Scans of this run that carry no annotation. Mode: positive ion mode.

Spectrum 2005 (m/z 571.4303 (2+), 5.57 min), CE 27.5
89.0604,1000|133.0863,988|177.1125,422|149.1176,177|87.0447,163|85.1019,162|117.0915,97|102.0681,96|124.0811,91|97.1018,83|107.0708,68|221.1387,65|155.0994,61|131.0706,56|283.1760,52|80.0552,49|199.1258,48|134.0897,40|111.1174,35|146.0941,33|164.9209,32|265.1655,31

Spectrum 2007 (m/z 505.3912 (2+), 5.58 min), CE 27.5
89.0604,1000|133.0863,824|177.1125,299|149.1176,186|232.9083,184|71.0863,182|85.1019,171|87.0447,143|164.9208,119|300.8962,109|348.1808,86|107.0708,80|124.0811,74|216.9234,73|221.1391,68|102.0684,67|117.0916,66|385.1799,64|102.0919,58|155.0993,55|80.0551,51|96.9631,51

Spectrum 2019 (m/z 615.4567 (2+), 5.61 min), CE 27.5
89.0604,1000|133.0863,943|177.1126,354|87.0448,217|149.1177,150|85.1019,143|117.0914,107|97.1018,79|131.0707,76|221.1389,75|124.0812,60|96.9651,57|199.1257,52|102.0681,43|283.1757,39|134.0896,39|343.1317,36|111.1174,36|121.1228,35|107.0709,35|175.0971,33|155.0993,27

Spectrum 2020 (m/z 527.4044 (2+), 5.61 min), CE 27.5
89.0604,1000|133.0864,926|177.1126,357|85.1019,195|149.1177,181|87.0448,124|221.1389,84|102.0682,80|107.0708,76|164.9210,74|97.1019,70|117.0914,69|80.0552,66|124.0812,62|155.0991,60|131.0709,56|306.8538,53|199.1254,51|283.1758,48|73.0292,45|265.1651,43|121.1229,41

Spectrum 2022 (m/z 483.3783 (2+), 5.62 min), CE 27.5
89.0604,1000|133.0863,953|177.1125,398|85.1019,186|149.1176,185|71.0863,168|357.1474,164|135.1171,134|283.1763,101|87.0449,98|97.1018,85|102.0683,80|90.9774,78|83.0863,77|113.0005,73|107.0709,66|134.0898,64|124.0812,62|221.1394,59|164.9210,58|96.9626,57|121.1228,56

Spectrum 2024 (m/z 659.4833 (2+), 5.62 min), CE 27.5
133.0863,1000|177.1126,363|117.0915,130|149.1177,120|221.1389,76|96.9630,73|124.0812,71|131.0709,67|175.0969,60|155.0994,58|146.0943,48|111.1173,43|719.3415,43|102.0682,42|97.1018,39|96.9659,38|107.0709,37|199.1255,37|121.1227,36|265.1656,35|387.1375,35|956.2540,33

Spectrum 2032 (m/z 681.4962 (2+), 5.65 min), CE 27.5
133.0863,1000|177.1127,485|117.0914,222|149.1175,115|96.9638,108|221.1388,85|131.0706,84|97.1017,71|102.0681,67|111.1172,66|1193.2051,57|184.0737,56|107.0709,54|1183.4895,53|265.1648,47|199.1254,45|222.4796,45|180.8947,45|768.3228,44|496.2722,43|410.3360,43|1336.9418,42

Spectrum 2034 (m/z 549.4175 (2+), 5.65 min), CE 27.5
89.0604,1000|133.0863,905|177.1125,353|85.1019,199|149.1176,162|87.0448,161|80.0552,101|117.0915,97|221.1390,88|97.1018,77|107.0708,72|124.0811,61|83.0863,60|549.4161,56|131.0707,55|155.0993,52|102.0681,51|111.1174,51|95.0861,44|135.1171,43|199.1257,41|121.1227,40

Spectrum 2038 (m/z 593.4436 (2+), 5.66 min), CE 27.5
89.0604,1000|133.0863,892|177.1126,356|87.0448,208|149.1176,187|85.1019,161|97.1019,129|457.1858,124|117.0914,113|124.0810,102|96.9631,91|83.0863,83|221.1387,77|95.0861,63|107.0708,62|327.2277,59|111.1173,58|102.0681,57|109.1017,52|131.0705,52|525.1718,49|155.0995,42

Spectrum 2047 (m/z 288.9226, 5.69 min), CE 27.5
90.9773,1000|220.9350,123|96.9632,19|280.9926,11

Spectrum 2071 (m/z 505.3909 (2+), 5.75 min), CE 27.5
89.0604,1000|133.0863,823|177.1125,323|232.9082,202|71.0864,194|85.1019,167|149.1176,164|87.0448,157|300.8959,104|164.9210,99|348.1811,92|124.0811,91|216.9231,81|221.1387,79|107.0708,75|80.0552,70|505.3882,63|83.0863,61|155.0993,60|117.0914,58|73.0656,57|102.0681,56

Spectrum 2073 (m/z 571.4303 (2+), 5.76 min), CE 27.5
89.0604,1000|133.0863,906|177.1126,389|149.1175,198|85.1019,178|87.0448,130|117.0914,116|221.1389,74|107.0709,72|83.0862,68|96.9648,65|97.1017,59|199.1256,52|124.0811,51|175.0968,49|102.0681,45|164.9206,45|111.1173,44|155.0991,43|131.0704,40|80.0552,40|513.0938,38

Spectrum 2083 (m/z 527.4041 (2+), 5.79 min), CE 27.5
133.0863,1000|89.0604,998|270.2797,413|177.1125,327|242.2484,252|85.1019,164|149.1177,164|87.0448,158|164.9210,104|124.0812,80|221.1390,79|117.0916,72|83.0863,69|96.9636,65|88.0764,57|97.1018,52|283.1760,50|306.8528,50|102.0681,50|80.0552,49|107.0708,44|327.2025,40

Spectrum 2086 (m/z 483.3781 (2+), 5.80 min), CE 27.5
89.0604,1000|133.0863,948|177.1125,340|71.0863,227|149.1175,220|85.1019,189|357.1474,134|87.0447,134|199.0371,116|97.1018,83|221.1386,79|107.0707,78|102.0681,74|283.1759,71|135.1172,65|134.0896,64|124.0812,63|117.0915,62|288.9225,58|96.9629,56|73.0655,53|155.0993,52

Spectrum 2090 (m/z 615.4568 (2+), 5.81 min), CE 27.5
89.0604,1000|133.0863,858|177.1126,356|87.0448,187|96.9649,176|149.1173,132|164.9209,129|85.1019,118|117.0915,110|124.0812,104|97.1018,87|283.1759,71|221.1389,69|343.1315,68|131.0708,63|134.0897,56|121.1228,47|199.1255,44|397.4001,43|102.0680,42|107.0707,41|239.1493,38

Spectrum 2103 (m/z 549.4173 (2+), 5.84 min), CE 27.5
89.0604,1000|133.0863,852|177.1126,298|149.1177,205|85.1019,194|87.0447,158|96.9635,120|124.0809,101|221.1387,97|95.0862,89|107.0709,86|97.1019,83|102.0682,78|80.0552,70|81.0706,64|83.0863,63|155.0994,57|121.1017,57|111.1175,56|109.1018,55|131.0707,54|117.0914,53

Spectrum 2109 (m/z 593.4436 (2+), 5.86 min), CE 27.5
89.0604,1000|133.0863,996|473.3014,522|177.1126,362|87.0448,182|85.1019,165|149.1174,145|97.1019,134|184.0737,106|117.0915,98|221.1389,93|96.9631,81|131.0706,80|124.0810,73|83.0862,73|164.9209,67|102.0681,64|142.9389,60|95.0862,52|575.5352,51|111.1173,49|283.1760,47

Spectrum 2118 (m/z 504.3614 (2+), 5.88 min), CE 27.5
347.1776,1000|102.0919,463|340.3214,440|403.2400,439|232.9083,422|300.8959,347|407.2354,321|476.3167,221|123.1172,211|463.2977,193|202.1079,159|96.9646,158|89.0604,143|133.0861,141|585.3766,133|291.1151,112|459.3028,111|81.0705,107|283.2639,106|164.9209,105|284.1860,104|469.3538,96

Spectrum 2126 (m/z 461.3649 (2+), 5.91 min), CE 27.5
89.0604,1000|133.0863,854|65.7010,292|135.1173,241|177.1125,230|349.1840,210|71.0864,195|348.1809,178|149.1175,171|96.9633,139|85.1021,129|120.9877,111|87.0447,104|221.1389,91|409.2411,82|83.0863,74|107.0709,68|164.9206,63|283.1763,60|191.1800,59|73.0292,59|121.1227,58

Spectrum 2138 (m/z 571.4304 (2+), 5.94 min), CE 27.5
133.0863,1000|89.0604,796|177.1125,362|149.1176,153|87.0447,149|164.9209,129|85.1019,115|97.1018,112|221.1386,87|117.0916,83|107.0708,78|96.9628,67|178.1158,65|513.0952,64|111.1175,53|155.0995,49|96.9660,47|135.1172,47|121.1229,46|102.0680,42|1010.9806,38|199.1257,38

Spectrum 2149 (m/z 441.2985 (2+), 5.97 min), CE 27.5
441.2986,1000|315.1572,96|334.7281,45|66.3200,38|123.1173,27|102.0918,26|482.3252,23|216.1235,20|96.9643,16|171.0056,15|83.0863,13|423.4400,12|90.9772,12|189.0162,11|81.0705,11|501.3548,11|485.2870,11|71.0862,11|585.3748,10|202.1081,9|284.6843,9|220.9353,9

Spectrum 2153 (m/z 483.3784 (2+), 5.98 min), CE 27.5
89.0604,1000|133.0863,986|177.1125,312|71.0864,220|357.1481,197|149.1176,184|199.0369,168|87.0447,165|135.1172,161|85.1020,157|283.1760,90|80.9486,82|288.9232,80|83.0863,80|97.1018,73|134.0895,73|102.0682,71|107.0709,71|90.9774,64|124.0812,60|96.9654,60|125.0966,57

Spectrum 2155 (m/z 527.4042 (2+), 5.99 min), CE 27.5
89.0604,1000|133.0863,905|177.1126,394|164.9209,276|85.1019,199|149.1176,193|87.0447,135|306.8524,132|242.2477,98|134.0895,94|102.0680,80|83.0862,77|117.0914,77|270.2799,76|97.1018,70|107.0708,62|121.1227,59|283.1759,58|221.1389,56|135.1172,55|357.1485,55|178.1156,51

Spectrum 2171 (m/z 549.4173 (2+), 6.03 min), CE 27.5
89.0603,1000|133.0863,934|177.1124,412|87.0448,187|85.1019,183|96.9630,160|83.0863,135|135.1172,135|95.0862,127|133.1016,120|149.1176,114|97.1018,100|109.1018,92|218.9204,87|549.4144,82|80.0552,79|121.1017,78|81.0706,75|107.0708,75|145.1014,68|131.0708,68|123.1173,67

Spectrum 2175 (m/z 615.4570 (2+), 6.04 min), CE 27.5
133.0863,1000|89.0604,863|177.1126,379|96.9645,302|149.1175,171|87.0448,163|85.1019,155|164.9209,109|343.1319,101|131.0707,91|117.0915,78|111.1175,72|102.0682,65|228.6797,64|134.0894,62|411.1196,58|283.1751,55|107.0709,53|97.1016,49|1100.7760,48|314.2783,47|221.1386,45

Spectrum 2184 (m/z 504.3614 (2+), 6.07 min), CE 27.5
347.1776,1000|232.9083,518|102.0919,422|403.2403,358|340.3215,349|300.8961,287|407.2353,234|463.2974,162|291.1150,144|202.1076,140|164.9210,136|123.1173,130|89.0603,123|283.2640,123|459.3031,96|585.3749,91|133.0863,83|341.3242,71|469.3538,71|81.0705,70|213.1122,70|83.0863,66

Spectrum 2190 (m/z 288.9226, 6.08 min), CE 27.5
90.9773,1000|220.9351,124|96.9642,29|57.0707,15

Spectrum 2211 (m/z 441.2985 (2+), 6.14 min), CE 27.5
441.2985,1000|315.1571,108|96.9637,34|334.7281,27|482.3256,18|171.0057,17|216.1236,17|123.1172,16|284.6843,15|501.3559,14|90.9772,13|102.0919,12|220.9352,11|119.0860,10|288.9225,9|95.0860,9|585.3743,9|83.0862,7|184.1334,7|81.0705,7|69.0706,7|105.0341,6

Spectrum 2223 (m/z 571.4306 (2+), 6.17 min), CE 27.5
89.0604,1000|133.0863,876|177.1126,352|85.1019,192|149.1177,158|164.9211,147|96.9640,117|87.0448,86|513.0953,83|107.0707,80|134.0900,76|117.0914,67|221.1386,62|194.8411,45|889.3271,43|980.9500,43|121.1227,42|131.0708,41|672.8994,40|90.9772,40|1020.5500,39|598.9970,39

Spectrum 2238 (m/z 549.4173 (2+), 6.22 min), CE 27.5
89.0604,1000|133.0862,926|177.1127,335|85.1019,294|96.9632,192|95.0862,167|149.1178,165|81.0706,158|87.0448,147|124.0813,126|97.1019,120|109.1016,105|549.4143,99|121.1017,99|83.0863,97|221.1393,95|111.1173,90|102.0681,88|117.0914,84|131.0707,83|90.9774,82|135.1173,81

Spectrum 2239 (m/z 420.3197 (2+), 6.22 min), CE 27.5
71.0863,1000|195.1232,648|135.1172,602|85.1018,479|65.6639,469|149.0237,414|80.9485,293|90.9773,250|216.9233,232|191.1799,230|89.0603,215|158.9645,213|226.9520,205|72.0897,189|150.0267,186|96.9647,184|153.1279,180|164.9209,176|151.0966,175|95.0861,166|121.1016,131|123.1172,121

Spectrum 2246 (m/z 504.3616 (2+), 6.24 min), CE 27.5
347.1779,1000|232.9083,605|403.2406,458|340.3215,446|300.8963,410|102.0919,372|407.2351,283|123.1176,190|96.9647,172|164.9209,161|291.1152,156|202.1076,144|463.2987,144|283.2637,126|585.3755,122|133.0864,118|313.2739,115|81.0706,110|89.0604,109|459.3036,105|341.3245,82|213.1128,74

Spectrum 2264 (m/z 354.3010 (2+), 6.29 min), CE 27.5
258.1704,1000|368.3529,680|311.2950,652|58.0660,604|123.1173,599|354.3007,463|103.0759,454|140.1436,270|397.3066,199|380.2802,144|212.1646,125|81.0706,117|102.0919,117|62.0609,114|568.4572,85|312.2982,81|84.0815,79|369.3559,75|95.0860,60|259.1740,54|57.0708,53|90.9772,51

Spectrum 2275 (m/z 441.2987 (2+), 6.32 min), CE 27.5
441.2986,1000|315.1572,93|334.7280,21|102.0919,21|482.3262,20|216.1235,18|123.1172,15|96.9657,15|171.0057,14|501.3553,12|96.9622,11|380.3897,10|90.9774,9|189.0163,8|220.9349,7|284.6843,7|585.3737,7|202.1078,6|229.0784,6|485.2874,6|83.0863,6|109.1017,6

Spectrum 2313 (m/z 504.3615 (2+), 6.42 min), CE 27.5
347.1773,1000|232.9082,939|300.8963,743|102.0919,711|340.3210,634|403.2406,333|407.2356,331|96.9645,312|123.1173,286|164.9208,285|585.3762,250|463.2985,230|133.0863,208|202.1080,199|89.0604,172|313.2744,148|284.1858,142|341.3246,128|283.2640,126|368.8230,116|824.6060,111|81.0706,102

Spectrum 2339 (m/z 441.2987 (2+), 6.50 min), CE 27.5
441.2985,1000|315.1571,101|482.3246,28|380.3893,24|96.9627,22|171.0057,20|216.1234,18|334.7281,15|102.0921,14|105.0340,13|123.1172,11|501.3560,11|189.0163,11|83.0862,10|284.6840,9|81.0705,8|373.1578,8|585.3720,8|234.1776,6|164.9208,6|96.9661,6|71.0862,6

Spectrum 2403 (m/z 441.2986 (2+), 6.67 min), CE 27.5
441.2986,1000|315.1570,86|65.7807,41|334.7284,27|482.3249,23|123.1171,20|380.3886,20|216.1234,19|102.0919,17|96.9629,16|90.9773,13|81.0706,12|171.0058,12|391.7433,11|105.0341,11|501.3552,10|220.9351,9|189.0165,8|65.7827,8|284.6839,8|83.0862,8|164.9211,8

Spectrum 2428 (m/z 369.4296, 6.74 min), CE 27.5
369.4291,1000|327.0785,515|164.9209,172|232.9083,64|80.9485,48|107.9673,38|90.9774,28|95.0861,22|324.3271,21|328.0818,17|57.0707,16|96.9629,15|81.0707,13|123.1174,11|109.1015,10|96.9658,10|96.9224,10|158.9643,10|97.1017,10|251.0466,8|71.0863,7|135.1173,7

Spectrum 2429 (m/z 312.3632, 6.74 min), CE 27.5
312.3629,1000|90.9773,75|107.9674,68|172.2065,33|164.9209,27|158.9642,25|96.9644,25|57.0707,21

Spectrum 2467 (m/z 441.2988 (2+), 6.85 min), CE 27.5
441.2984,1000|65.6298,91|315.1572,89|380.3894,73|96.9642,36|216.1235,28|482.3249,27|334.7274,26|123.1173,21|102.0918,20|171.0058,17|119.0859,15|90.9773,15|71.0863,15|83.0861,15|284.6832,14|81.0706,14|220.9347,13|501.3570,13|105.0341,12|95.0861,10|111.0810,9

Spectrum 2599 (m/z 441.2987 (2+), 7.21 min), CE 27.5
441.2983,1000|315.1573,95|66.5277,77|380.3894,65|216.1236,64|102.0920,55|123.1172,38|220.9348,37|81.0705,36|334.7280,30|96.9633,28|356.3306,26|585.3738,24|202.1077,22|83.0862,22|171.0052,22|109.1016,20|373.1580,19|482.3248,19|119.0859,19|129.0553,19|90.9772,18

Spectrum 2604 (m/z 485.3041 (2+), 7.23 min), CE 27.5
164.9208,1000|222.8798,221|365.1061,220|357.1474,187|96.9642,179|232.9085,112|313.2737,111|290.8676,103|90.9772,94|133.1012,93|89.0606,93|220.9352,91|280.8378,73|582.0101,70|284.4747,69|87.6834,66|90.6113,64|217.9745,64|108.0525,63|220.3651,62|154.9534,62|216.9226,61

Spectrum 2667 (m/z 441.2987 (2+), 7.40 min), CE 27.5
441.2984,1000|315.1574,110|96.9632,98|216.1233,68|334.7266,65|123.1173,63|90.9772,50|83.0862,46|102.0919,45|220.9350,39|380.3887,36|81.0706,29|373.1602,28|71.0863,27|585.3761,26|202.1078,25|135.0033,25|164.9203,25|69.0707,23|313.2734,22|229.2169,22|171.0054,22

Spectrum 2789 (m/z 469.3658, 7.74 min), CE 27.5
329.1728,1000|189.0162,455|171.0056,212|469.3653,174|89.0603,35|133.0863,33|231.0635,30|96.9626,24|343.1327,24|128.9540,23|57.0707,22|85.1018,20|71.0863,16|370.1995,16|389.2282,16|80.9487,15|96.9660,15

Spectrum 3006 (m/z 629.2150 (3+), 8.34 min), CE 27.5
358.0682,1000|356.0706,861|357.0675,813|357.1475,676|288.9225,604|355.0705,566|223.0641,438|299.0627,362|300.0625,306|285.0103,297|301.0594,291|313.2741,283|225.0612,268|417.1272,239|362.0280,228|360.0295,228|418.1273,223|359.0291,222|361.0266,219|416.1297,212|224.0645,211|594.5183,210

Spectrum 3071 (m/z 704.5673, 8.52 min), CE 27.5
184.0736,1000|86.0971,55|185.0770,35|186.0778,25|125.0001,17|60.0816,11

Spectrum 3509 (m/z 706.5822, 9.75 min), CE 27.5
184.0735,1000|86.0970,55|185.0769,23|186.0778,19|125.0001,17|60.0816,13

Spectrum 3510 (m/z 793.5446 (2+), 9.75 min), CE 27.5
666.4843,1000|184.0736,963|542.4917,836|725.5574,378|146.9820,190|185.0770,105|621.4860,45|622.4901,34|125.0001,28|610.4894,22|598.4893,21|745.4771,19|520.5097,18|597.4862,16|647.5016,16|604.5389,16|648.5055,15|502.4988,14|746.4821,13|571.4716,11|721.4805,10|572.4738,10

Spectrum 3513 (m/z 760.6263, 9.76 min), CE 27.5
184.0736,1000|185.0770,247|577.5637,135|86.0971,99|186.0779,91|701.5562,39|146.9820,31|125.0001,20|87.1004,13|60.0816,12

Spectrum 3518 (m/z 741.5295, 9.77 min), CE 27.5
184.0736,1000|185.0770,147|86.0971,114|162.9560,98|146.9820,29|125.0001,19|186.0779,17|682.4581,16|60.0816,15

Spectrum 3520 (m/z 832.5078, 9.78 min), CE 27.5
745.4766,1000|184.0737,988|146.9820,306|461.2048,306|649.5089,259|86.0971,204|465.2365,112|142.9483,99|648.5057,66|124.9379,61|147.9854,33|229.9803,32|627.5261,31|773.5004,29|87.1003,29|647.5009,20|340.2924,20|95.0861,20|148.9864,19|207.0398,19|71.0738,19|542.4931,18

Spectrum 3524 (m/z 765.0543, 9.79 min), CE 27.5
184.0737,1000|542.4918,201|146.9820,194|86.0971,191|621.4865,145|666.4845,95|623.5042,47|95.0862,39|81.0706,34|71.0863,30|185.0770,29|57.0708,29|313.2740,26|745.4792,26|210.0699,26|624.5085,23|543.4951,23|109.1017,23|85.1019,23|67.0550,22|91.0549,22|83.0863,20

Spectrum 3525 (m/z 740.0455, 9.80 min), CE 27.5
184.0736,1000|185.0770,104|86.0971,72|146.9820,25|125.0001,21|542.4915,17|60.0816,15|104.1075,12

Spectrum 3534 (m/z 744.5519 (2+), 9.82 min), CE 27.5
184.0737,1000|701.4529,62|162.9560,50|603.4755,44|164.0086,42|185.0771,31|120.9665,28|125.0002,24|146.9821,18|461.2079,16|685.4146,15|186.0781,12|279.2688,12

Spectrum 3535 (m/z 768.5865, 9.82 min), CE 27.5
184.0737,1000|86.0971,82|185.0770,63|146.9820,61|585.5026,25|186.0779,20|125.0001,18|60.0817,14|542.4912,12|104.1075,12

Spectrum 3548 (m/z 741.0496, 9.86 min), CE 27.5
184.0737,1000|86.0971,105|185.0771,87|162.9560,36|146.9820,34|186.0779,23|125.0002,23|60.0816,13|542.4916,13|543.4946,12

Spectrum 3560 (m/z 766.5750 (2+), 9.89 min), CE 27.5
184.0737,1000|146.9820,39|542.4919,26|125.0001,23|666.4841,18|543.4951,17|623.5003,17|667.4882,13|625.5180,11

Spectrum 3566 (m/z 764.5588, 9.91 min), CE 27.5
184.0737,1000|86.0971,98|146.9821,66|542.4921,32|623.5043,29|621.4861,24|81.0706,19|96.9632,18|125.0002,18|95.0861,18|210.0701,17|57.0707,16|83.0862,16|705.4802,15|109.1017,14|60.0816,14|666.4844,13|67.0550,13|71.0863,13|85.1018,12|97.1017,12|69.0707,11

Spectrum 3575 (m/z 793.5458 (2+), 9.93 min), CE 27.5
666.4844,1000|542.4918,878|184.0737,664|725.5576,354|146.9820,321|597.4860,126|623.5015,108|185.0771,94|721.4787,60|747.4936,45|621.4864,40|780.5523,37|575.5040,36|806.5670,35|622.4902,34|601.5203,32|598.4896,31|186.0781,24|125.0001,19|502.4990,19|781.5554,16|520.5099,15

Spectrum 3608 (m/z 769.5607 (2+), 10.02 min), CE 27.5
184.0736,1000|597.4862,135|146.9820,122|721.4785,61|185.0771,59|780.5518,53|575.5043,40|586.4982,30|125.0002,28|598.4894,17|758.5710,16|628.5305,15|502.3303,10

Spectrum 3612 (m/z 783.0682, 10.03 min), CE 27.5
184.0735,1000|86.0970,99|146.9819,76|185.0769,32|125.0001,24|599.4925,22|60.0816,17

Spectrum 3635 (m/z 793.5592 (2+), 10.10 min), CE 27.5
146.9821,1000|184.0737,536|623.5018,468|597.4864,465|624.5054,211|721.4789,206|598.4899,203|542.4918,187|747.4944,179|666.4843,167|780.5522,149|575.5045,140|806.5673,131|601.5202,127|722.4822,94|185.0772,90|748.4975,88|781.5558,76|807.5708,67|576.5079,61|602.5237,57|725.5583,57

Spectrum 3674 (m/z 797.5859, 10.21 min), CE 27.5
184.0737,1000|162.9560,131|185.0771,121|86.0971,120|87.1004,21|125.0002,20|738.4566,19|60.0817,15|146.9820,11|96.9649,11

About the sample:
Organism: Homo sapiens
Acquired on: Thermo Q Exactive Orbitrap
Study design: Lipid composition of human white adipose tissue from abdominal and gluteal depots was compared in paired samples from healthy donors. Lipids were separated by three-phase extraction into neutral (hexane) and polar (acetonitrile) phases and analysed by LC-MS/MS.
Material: adipose tissue
Clinical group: healthy
Extract: acetonitrile phase (polar lipids)
Run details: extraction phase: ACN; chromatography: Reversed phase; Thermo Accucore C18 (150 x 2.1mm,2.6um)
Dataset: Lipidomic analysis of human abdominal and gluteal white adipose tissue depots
